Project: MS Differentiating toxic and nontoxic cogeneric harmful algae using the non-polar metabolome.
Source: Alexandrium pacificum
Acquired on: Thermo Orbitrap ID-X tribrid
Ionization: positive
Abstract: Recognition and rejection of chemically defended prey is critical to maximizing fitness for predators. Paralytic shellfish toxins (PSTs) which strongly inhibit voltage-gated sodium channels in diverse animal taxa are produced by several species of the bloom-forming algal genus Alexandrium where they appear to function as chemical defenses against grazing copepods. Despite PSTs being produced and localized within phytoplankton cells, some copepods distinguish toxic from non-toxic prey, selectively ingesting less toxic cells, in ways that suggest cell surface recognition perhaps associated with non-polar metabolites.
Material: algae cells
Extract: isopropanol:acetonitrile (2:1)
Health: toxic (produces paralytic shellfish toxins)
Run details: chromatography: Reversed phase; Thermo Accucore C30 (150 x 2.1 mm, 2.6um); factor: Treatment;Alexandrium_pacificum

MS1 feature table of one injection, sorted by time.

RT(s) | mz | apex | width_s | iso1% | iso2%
56 | 384.238 | 2.0e6 | 11 | - | -
56 | 369.227 | 1.9e6 | 13 | - | -
56 | 514.301 | 1.9e6 | 15 | - | -
56 | 461.294 | 1.9e6 | 8 | - | -
56 | 398.254 | 1.7e6 | 10 | - | -
56 | 357.227 | 1.7e6 | 7 | - | -
56 | 436.254 | 1.6e6 | 10 | - | -
56 | 353.196 | 1.6e6 | 10 | - | -
56 | 247.169 | 1.5e6 | 6 | - | -
56 | 478.301 | 1.5e6 | 15 | - | -
56 | 590.317 | 1.4e6 | 10 | - | -
56 | 604.333 | 1.3e6 | 10 | - | -
56 | 426.285 | 1.3e6 | 19 | - | -
56 | 272.222 | 1.3e6 | 3 | - | -
56 | 351.217 | 1.2e6 | 7 | - | -
56 | 445.263 | 1.2e6 | 10 | - | -
56 | 346.259 | 1.2e6 | 10 | - | -
56 | 544.275 | 1.1e6 | 10 | - | -
56 | 291.195 | 1.0e6 | 9 | - | -
56 | 564.338 | 1.0e6 | 17 | - | -
56 | 556.312 | 9.8e5 | 13 | - | -
56 | 648.359 | 9.1e5 | 9 | - | -
56 | 578.317 | 9.1e5 | 12 | - | -
56 | 440.301 | 9.0e5 | 19 | - | -
56 | 494.296 | 8.0e5 | 19 | - | -
56 | 561.310 | 7.6e5 | 9 | - | -
56 | 662.375 | 7.3e5 | 18 | - | -
56 | 450.306 | 6.9e5 | 6 | - | -
56 | 488.285 | 4.9e6 | 13 | 26 | -
56 | 476.285 | 4.9e6 | 12 | - | -
56 | 400.269 | 4.7e6 | 10 | - | -
56 | 472.290 | 4.7e6 | 12 | 22 | -
56 | 432.295 | 4.7e6 | 13 | 21 | -
56 | 458.275 | 4.5e6 | 13 | - | -
56 | 502.301 | 3.8e6 | 14 | 32 | -
56 | 316.248 | 3.7e6 | 4 | 18 | -
56 | 408.259 | 3.7e6 | 4 | - | -
56 | 227.164 | 3.4e6 | 4 | - | -
56 | 428.264 | 3.4e6 | 12 | 27 | -
56 | 253.180 | 2.9e6 | 4 | - | -
56 | 530.296 | 2.8e6 | 9 | - | -
56 | 506.296 | 2.7e6 | 11 | - | -
56 | 327.217 | 2.6e6 | 12 | - | -
56 | 380.228 | 2.6e6 | 4 | - | -
56 | 562.322 | 2.5e6 | 9 | 25 | -
56 | 456.296 | 2.3e6 | 15 | - | -
56 | 295.190 | 2.2e6 | 9 | - | -
56 | 288.217 | 1.9e6 | 4 | - | -
56 | 558.327 | 1.8e6 | 15 | 40 | -
56 | 383.243 | 1.7e6 | 19 | - | -
56 | 484.290 | 1.7e6 | 13 | - | -
56 | 498.306 | 1.4e6 | 13 | - | -
56 | 618.348 | 1.4e6 | 11 | - | -
56 | 239.164 | 1.2e6 | 10 | - | -
56 | 307.190 | 1.2e6 | 10 | - | -
56 | 487.309 | 1.2e6 | 7 | - | -
56 | 517.320 | 1.2e6 | 10 | - | -
56 | 353.232 | 1.2e6 | 17 | - | -
56 | 630.348 | 1.2e6 | 11 | - | -
56 | 616.333 | 1.1e6 | 13 | - | -
56 | 512.285 | 9.9e5 | 11 | - | -
56 | 440.264 | 9.7e5 | 13 | - | -
56 | 533.315 | 9.1e5 | 14 | - | -
56 | 492.317 | 8.9e5 | 13 | - | -
56 | 387.238 | 8.8e5 | 14 | - | -
56 | 526.301 | 8.5e5 | 10 | - | -
56 | 354.227 | 8.5e5 | 5 | - | -
56 | 413.253 | 7.7e5 | 15 | - | -
56 | 632.328 | 7.6e5 | 12 | - | -
56 | 547.331 | 7.6e5 | 14 | - | -
56 | 575.326 | 7.1e5 | 5 | - | -
56 | 578.353 | 6.9e5 | 16 | - | -
57 | 257.175 | 1.7e6 | 4 | - | -
57 | 221.154 | 1.5e6 | 4 | - | -
57 | 302.233 | 9.4e5 | 9 | - | -
57 | 304.212 | 8.9e5 | 12 | - | -
57 | 265.180 | 2.1e6 | 8 | - | -
57 | 528.317 | 1.5e6 | 17 | - | -
57 | 542.296 | 1.2e6 | 12 | - | -
57 | 411.238 | 1.1e6 | 10 | - | -
57 | 550.322 | 9.3e5 | 15 | - | -
57 | 540.317 | 7.7e5 | 5 | - | -
57 | 455.264 | 7.5e5 | 14 | - | -
57 | 688.390 | 7.2e5 | 19 | - | -
58 | 576.338 | 4.6e6 | 4 | 28 | -
58 | 448.290 | 3.3e6 | 8 | 23 | -
58 | 420.259 | 3.1e6 | 12 | - | -
58 | 553.262 | 2.5e6 | 3 | 27 | -
58 | 279.196 | 2.1e6 | 8 | - | -
58 | 470.275 | 2.0e6 | 12 | - | -
58 | 309.206 | 1.9e6 | 14 | - | -
58 | 462.306 | 1.9e6 | 12 | - | -
58 | 367.212 | 1.6e6 | 13 | - | -
58 | 572.343 | 1.5e6 | 19 | - | -
58 | 604.369 | 1.2e6 | 21 | - | -
58 | 401.273 | 1.2e6 | 9 | - | -
58 | 512.322 | 1.2e6 | 5 | - | -
58 | 632.364 | 1.2e6 | 18 | - | -
58 | 531.280 | 1.0e6 | 4 | - | -
58 | 477.289 | 9.9e5 | 14 | - | -
58 | 459.315 | 8.1e5 | 14 | - | -
58 | 395.243 | 7.9e5 | 16 | - | -
58 | 457.299 | 7.5e5 | 12 | - | -
58 | 658.380 | 7.4e5 | 14 | - | -
58 | 501.325 | 7.0e5 | 17 | - | -
58 | 471.259 | 6.9e5 | 7 | - | -
58 | 575.362 | 6.9e5 | 14 | - | -
58 | 584.343 | 6.8e5 | 19 | - | -
58 | 474.306 | 3.9e6 | 16 | 24 | -
58 | 358.259 | 3.6e6 | 16 | 20 | -
58 | 516.317 | 3.6e6 | 14 | - | -
58 | 414.285 | 3.5e6 | 14 | 24 | -
58 | 486.306 | 3.2e6 | 14 | - | -
58 | 532.312 | 2.9e6 | 15 | - | -
58 | 339.217 | 2.8e6 | 10 | - | -
58 | 329.196 | 2.6e6 | 6 | 20 | -
58 | 502.337 | 2.6e6 | 23 | - | -
58 | 530.332 | 2.5e6 | 15 | - | -
58 | 546.327 | 2.4e6 | 16 | - | -
58 | 520.312 | 1.7e6 | 14 | - | -
58 | 586.359 | 1.5e6 | 15 | - | -
58 | 459.278 | 1.4e6 | 9 | - | -
58 | 412.269 | 1.4e6 | 13 | - | -
58 | 476.322 | 1.4e6 | 6 | - | -
58 | 602.353 | 1.3e6 | 18 | - | -
58 | 606.348 | 1.2e6 | 11 | - | -
58 | 548.343 | 1.2e6 | 19 | - | -
58 | 376.269 | 1.2e6 | 9 | - | -
58 | 600.338 | 1.2e6 | 16 | - | -
58 | 646.380 | 1.1e6 | 20 | - | -
58 | 360.274 | 1.1e6 | 13 | - | -
58 | 506.332 | 1.1e6 | 12 | - | -
58 | 634.343 | 8.9e5 | 11 | - | -
58 | 425.253 | 7.7e5 | 17 | - | -
58 | 660.359 | 7.5e5 | 13 | - | -
58 | 510.342 | 7.1e5 | 4 | - | -
58 | 441.248 | 6.8e5 | 17 | - | -
58 | 545.315 | 6.8e5 | 10 | - | -
59 | 223.169 | 5.4e6 | 4 | - | -
59 | 286.238 | 3.6e6 | 4 | - | -
59 | 442.280 | 2.9e6 | 13 | 24 | -
59 | 685.444 | 2.8e6 | 3 | 53 | 30
59 | 588.374 | 2.2e6 | 6 | - | -
59 | 542.332 | 1.8e6 | 14 | 33 | -
59 | 588.338 | 1.7e6 | 13 | - | -
59 | 570.327 | 1.3e6 | 10 | - | -
59 | 586.322 | 1.2e6 | 12 | - | -
59 | 667.434 | 1.1e6 | 3 | - | -
59 | 449.257 | 1.1e6 | 14 | - | -
59 | 454.280 | 9.5e5 | 14 | - | -
59 | 564.301 | 9.0e5 | 15 | - | -
59 | 660.395 | 9.0e5 | 16 | - | -
59 | 397.258 | 8.9e5 | 17 | - | -
59 | 644.364 | 8.4e5 | 14 | - | -
59 | 365.233 | 8.1e5 | 19 | - | -
59 | 329.232 | 7.9e5 | 9 | - | -
59 | 642.348 | 7.3e5 | 8 | - | -
60 | 560.343 | 2.3e6 | 20 | 36 | -
60 | 628.369 | 7.8e5 | 19 | - | -
61 | 384.274 | 2.4e6 | 13 | 27 | -
61 | 672.395 | 7.4e5 | 9 | - | -
61 | 235.169 | 1.8e6 | 9 | - | -
61 | 199.181 | 1.4e6 | 3 | - | -
61 | 261.185 | 9.6e5 | 8 | - | -
62 | 341.232 | 4.7e6 | 4 | 24 | -
62 | 484.327 | 1.7e6 | 24 | 28 | -
62 | 470.311 | 1.7e6 | 19 | - | -
62 | 390.285 | 1.7e6 | 10 | - | -
62 | 293.211 | 1.3e6 | 12 | - | -
62 | 630.385 | 9.8e5 | 28 | - | -
62 | 444.296 | 5.0e6 | 13 | 24 | -
62 | 458.311 | 3.1e6 | 25 | - | -
62 | 428.301 | 2.9e6 | 22 | - | -
62 | 500.322 | 2.6e6 | 20 | - | -
62 | 514.337 | 2.0e6 | 21 | - | -
62 | 544.348 | 1.9e6 | 24 | - | -
62 | 546.364 | 1.7e6 | 25 | 30 | -
62 | 460.327 | 1.6e6 | 33 | - | -
62 | 590.353 | 1.5e6 | 19 | 31 | -
62 | 532.348 | 1.5e6 | 28 | 33 | -
62 | 373.278 | 1.1e6 | 14 | - | -
62 | 519.336 | 1.0e6 | 14 | - | -
62 | 526.337 | 1.0e6 | 17 | - | -
62 | 614.353 | 9.9e5 | 12 | - | -
62 | 576.374 | 9.1e5 | 27 | - | -
62 | 531.336 | 9.0e5 | 15 | - | -
62 | 592.333 | 8.9e5 | 14 | - | -
62 | 503.341 | 8.0e5 | 18 | - | -
63 | 556.348 | 1.1e6 | 23 | 38 | -
63 | 412.306 | 1.9e6 | 20 | 30 | -
63 | 649.467 | 1.4e6 | 4 | - | -
63 | 367.248 | 1.3e6 | 10 | - | -
63 | 634.380 | 8.0e5 | 19 | - | -
63 | 594.364 | 6.9e5 | 4 | - | -
64 | 300.253 | 5.0e6 | 4 | 16 | -
64 | 237.185 | 4.8e6 | 5 | 18 | -
64 | 518.332 | 3.1e6 | 14 | - | -
64 | 446.311 | 2.6e6 | 13 | 27 | -
64 | 402.321 | 2.0e6 | 17 | 22 | -
64 | 398.290 | 1.8e6 | 13 | - | -
64 | 385.258 | 9.4e5 | 16 | - | -
64 | 540.353 | 7.1e5 | 24 | - | -
64 | 342.300 | 7.0e5 | 6 | - | -
64 | 393.286 | 4.6e6 | 3 | 21 | -
64 | 477.380 | 3.5e6 | 3 | 27 | -
64 | 421.317 | 3.3e6 | 4 | 24 | -
64 | 463.364 | 3.2e6 | 3 | 29 | -
64 | 376.259 | 3.0e6 | 3 | 21 | -
64 | 355.248 | 1.7e6 | 9 | - | -
64 | 600.374 | 1.0e6 | 25 | - | -
64 | 608.328 | 8.5e5 | 4 | - | -
64 | 321.206 | 8.3e5 | 14 | - | -
65 | 277.143 | 2.7e6 | 3 | - | -
65 | 340.212 | 1.8e6 | 3 | - | -
65 | 267.196 | 1.7e6 | 9 | - | -
65 | 409.259 | 6.8e5 | 15 | - | -
66 | 269.295 | 8.8e5 | 3 | - | -
66 | 221.190 | 7.7e5 | 4 | - | -
66 | 371.243 | 7.3e5 | 19 | - | -
66 | 674.411 | 6.9e5 | 20 | - | -
66 | 356.280 | 4.3e6 | 11 | 25 | -
66 | 488.322 | 4.1e6 | 17 | 26 | -
66 | 330.264 | 4.0e6 | 6 | 21 | -
66 | 416.301 | 3.3e6 | 26 | 28 | -
66 | 311.222 | 3.1e6 | 13 | 22 | -
66 | 444.332 | 2.1e6 | 34 | - | -
66 | 374.290 | 2.1e6 | 13 | 29 | -
66 | 574.359 | 1.8e6 | 29 | - | -
66 | 646.437 | 1.7e6 | 3 | - | -
66 | 327.253 | 1.6e6 | 5 | - | -
66 | 558.364 | 1.5e6 | 35 | 37 | -
66 | 618.385 | 1.0e6 | 27 | - | -
66 | 614.390 | 1.0e6 | 32 | - | -
66 | 429.304 | 1.0e6 | 17 | - | -
66 | 570.364 | 8.7e5 | 31 | - | -
66 | 321.242 | 6.8e5 | 19 | - | -
66 | 522.327 | 6.8e5 | 10 | - | -
67 | 402.285 | 4.1e6 | 20 | 22 | -
67 | 558.385 | 3.4e6 | 3 | 23 | -
67 | 430.316 | 3.3e6 | 26 | 27 | -
67 | 285.206 | 3.1e6 | 5 | 14 | -
67 | 602.411 | 2.1e6 | 3 | - | -
67 | 534.327 | 1.7e6 | 21 | - | -
67 | 616.369 | 1.2e6 | 20 | - | -
67 | 490.337 | 1.1e6 | 32 | 36 | -
67 | 399.274 | 9.4e5 | 7 | - | -
67 | 644.400 | 7.3e5 | 31 | - | -
67 | 470.332 | 3.0e6 | 3 | 27 | 95
67 | 514.359 | 2.7e6 | 4 | 24 | 66
67 | 249.185 | 2.0e6 | 4 | - | -
67 | 426.306 | 1.9e6 | 4 | - | -
67 | 498.343 | 1.1e6 | 31 | - | -
68 | 323.222 | 1.7e6 | 11 | - | -
68 | 1069.716 | 1.0e6 | 6 | 72 | -
68 | 382.280 | 1.0e6 | 3 | - | -
69 | 502.316 | 9.4e5 | 3 | - | -
69 | 454.316 | 9.2e5 | 25 | - | -
69 | 442.316 | 3.1e6 | 18 | 20 | -
69 | 470.348 | 2.4e6 | 30 | 41 | -
69 | 562.358 | 1.6e6 | 9 | - | -
69 | 440.337 | 1.3e6 | 24 | - | -
69 | 335.219 | 1.1e6 | 4 | - | -
69 | 281.211 | 1.1e6 | 17 | - | -
69 | 584.379 | 8.3e5 | 33 | - | -
69 | 642.385 | 7.1e5 | 17 | - | -
69 | 468.332 | 6.8e5 | 26 | - | -
70 | 316.248 | 2.0e6 | 4 | 22 | -
70 | 345.283 | 7.7e5 | 10 | - | -
71 | 369.264 | 1.3e6 | 19 | - | -
71 | 356.316 | 1.0e6 | 4 | - | -
72 | 384.311 | 3.5e6 | 5 | - | -
72 | 251.201 | 3.4e6 | 4 | 19 | -
72 | 339.253 | 1.9e6 | 7 | 30 | -
72 | 432.332 | 1.0e6 | 12 | - | -
73 | 414.321 | 4.1e6 | 24 | - | -
73 | 504.317 | 3.8e6 | 8 | - | -
73 | 456.332 | 2.2e6 | 31 | - | -
73 | 473.330 | 7.9e5 | 26 | - | -
74 | 426.321 | 1.6e6 | 10 | 22 | -
74 | 474.342 | 1.6e6 | 38 | - | -
74 | 337.237 | 1.5e6 | 10 | 21 | -
74 | 690.370 | 1.2e6 | 4 | 32 | -
74 | 504.353 | 1.0e6 | 39 | - | -
74 | 295.190 | 8.5e5 | 5 | - | -
74 | 958.552 | 8.1e5 | 4 | - | -
74 | 476.285 | 3.1e6 | 7 | 29 | -
74 | 307.227 | 9.2e5 | 9 | - | -
74 | 418.316 | 8.0e5 | 20 | - | -
74 | 411.274 | 7.1e5 | 34 | - | -
74 | 658.416 | 6.8e5 | 24 | - | -
75 | 325.237 | 3.5e6 | 8 | 30 | -
75 | 344.280 | 3.3e6 | 10 | - | -
75 | 299.222 | 1.8e6 | 5 | 23 | -
75 | 632.400 | 8.8e5 | 25 | 43 | -
75 | 505.320 | 7.7e5 | 8 | - | -
76 | 263.201 | 1.8e6 | 5 | - | -
76 | 346.295 | 1.0e6 | 6 | - | -
76 | 341.269 | 9.7e5 | 15 | 24 | -
76 | 459.351 | 8.7e5 | 27 | - | -
77 | 1121.659 | 3.0e6 | 3 | 61 | 19
77 | 1138.685 | 1.3e6 | 3 | 61 | -
77 | 1143.640 | 1.0e6 | 3 | 60 | -
77 | 381.264 | 9.1e5 | 7 | - | -
77 | 486.342 | 2.4e6 | 29 | 33 | -
77 | 500.358 | 1.8e6 | 38 | - | -
77 | 602.390 | 1.3e6 | 29 | - | -
77 | 360.274 | 1.1e6 | 8 | - | -
77 | 620.364 | 8.6e5 | 29 | - | -
78 | 372.274 | 4.7e6 | 4 | - | -
78 | 295.227 | 3.9e6 | 4 | 16 | -
78 | 358.259 | 3.1e6 | 4 | 21 | -
78 | 309.206 | 2.2e6 | 4 | 23 | -
78 | 388.306 | 1.3e6 | 19 | - | -
78 | 340.285 | 1.2e6 | 3 | - | -
78 | 558.400 | 1.2e6 | 30 | - | -
78 | 586.395 | 1.1e6 | 33 | 42 | -
78 | 281.175 | 1.0e6 | 3 | - | -
78 | 630.421 | 8.7e5 | 31 | - | -
78 | 488.358 | 1.5e6 | 34 | - | -
78 | 542.369 | 1.3e6 | 31 | - | -
78 | 560.379 | 1.2e6 | 33 | - | -
79 | 692.385 | 3.9e6 | 3 | 37 | -
79 | 400.306 | 3.8e6 | 23 | 23 | -
79 | 383.279 | 2.8e6 | 5 | 23 | -
79 | 530.369 | 1.8e6 | 34 | - | -
79 | 572.379 | 1.1e6 | 29 | 37 | -
79 | 1069.716 | 1.1e6 | 4 | 60 | -
79 | 415.325 | 8.9e5 | 22 | - | -
79 | 540.389 | 8.7e5 | 25 | - | -
80 | 265.216 | 1.3e6 | 11 | 19 | -
80 | 328.285 | 4.0e6 | 6 | 22 | -
80 | 283.227 | 2.9e6 | 7 | 18 | -
80 | 304.300 | 2.2e6 | 3 | 26 | -
80 | 958.552 | 9.1e5 | 4 | 66 | -
81 | 510.342 | 9.2e5 | 5 | - | -
83 | 279.232 | 3.2e6 | 4 | 17 | -
83 | 384.347 | 3.0e6 | 4 | 29 | -
83 | 398.363 | 1.7e6 | 5 | 32 | -
84 | 492.280 | 8.8e5 | 8 | - | -
84 | 510.379 | 7.2e5 | 23 | - | -
84 | 444.368 | 2.7e6 | 7 | 33 | -
84 | 492.353 | 1.7e6 | 3 | - | -
84 | 556.384 | 1.2e6 | 29 | 35 | -
84 | 297.326 | 1.0e6 | 3 | - | -
84 | 598.395 | 7.9e5 | 36 | - | -
85 | 514.374 | 1.7e6 | 31 | 30 | -
85 | 574.395 | 8.7e5 | 29 | - | -
85 | 385.314 | 8.0e5 | 12 | - | -
85 | 372.311 | 5.1e6 | 6 | 25 | -
85 | 544.384 | 1.3e6 | 35 | 39 | -
85 | 584.416 | 9.5e5 | 23 | 38 | -
85 | 532.384 | 7.7e5 | 22 | 40 | -
86 | 528.317 | 4.3e6 | 3 | 29 | -
86 | 358.295 | 3.8e6 | 7 | - | -
86 | 416.337 | 2.2e6 | 9 | 37 | -
86 | 414.358 | 2.1e6 | 6 | - | -
86 | 277.216 | 2.0e6 | 4 | 17 | -
86 | 484.363 | 1.7e6 | 32 | - | -
86 | 528.389 | 1.6e6 | 26 | 32 | -
86 | 309.242 | 1.2e6 | 8 | - | -
86 | 570.400 | 1.1e6 | 29 | - | -
86 | 474.379 | 1.0e6 | 8 | 28 | -
86 | 526.374 | 9.8e5 | 35 | - | -
86 | 616.405 | 9.1e5 | 37 | 41 | -
86 | 369.300 | 8.5e5 | 4 | - | -
86 | 554.405 | 8.3e5 | 25 | - | -
86 | 349.237 | 8.3e5 | 4 | - | -
87 | 462.343 | 4.6e6 | 3 | 27 | -
87 | 458.348 | 2.1e6 | 34 | - | -
87 | 674.469 | 1.0e6 | 3 | - | -
87 | 397.295 | 7.5e5 | 19 | 36 | -
88 | 630.442 | 1.5e6 | 3 | 34 | -
88 | 542.390 | 2.7e6 | 3 | 28 | -
88 | 586.416 | 2.0e6 | 3 | 38 | -
89 | 498.364 | 2.1e6 | 3 | 27 | -
89 | 486.379 | 2.0e6 | 16 | 33 | -
89 | 472.363 | 2.6e6 | 23 | 31 | -
89 | 454.337 | 1.1e6 | 3 | 20 | -
89 | 410.290 | 1.1e6 | 3 | - | -
89 | 410.311 | 8.2e5 | 4 | - | -
90 | 458.384 | 1.2e6 | 15 | 35 | -
90 | 506.369 | 1.0e6 | 3 | - | -
90 | 365.269 | 9.1e5 | 8 | - | -
91 | 536.358 | 2.7e6 | 4 | 37 | -
91 | 512.395 | 1.7e6 | 22 | - | -
91 | 332.331 | 1.1e6 | 3 | - | -
92 | 355.284 | 4.3e6 | 3 | 28 | -
92 | 279.232 | 1.5e6 | 4 | - | -
92 | 335.258 | 1.5e6 | 4 | 23 | -
92 | 474.306 | 1.2e6 | 4 | 32 | -
92 | 298.246 | 8.2e5 | 4 | - | -
93 | 530.332 | 3.5e6 | 3 | 30 | -
93 | 442.389 | 2.1e6 | 5 | 26 | -
93 | 512.358 | 1.3e6 | 6 | 33 | -
93 | 456.405 | 7.6e5 | 5 | - | -
93 | 386.326 | 4.0e6 | 5 | 23 | -
93 | 428.373 | 1.5e6 | 16 | 42 | -
93 | 354.277 | 1.3e6 | 3 | - | -
93 | 368.292 | 1.0e6 | 2 | - | -
93 | 377.266 | 9.6e5 | 4 | - | -
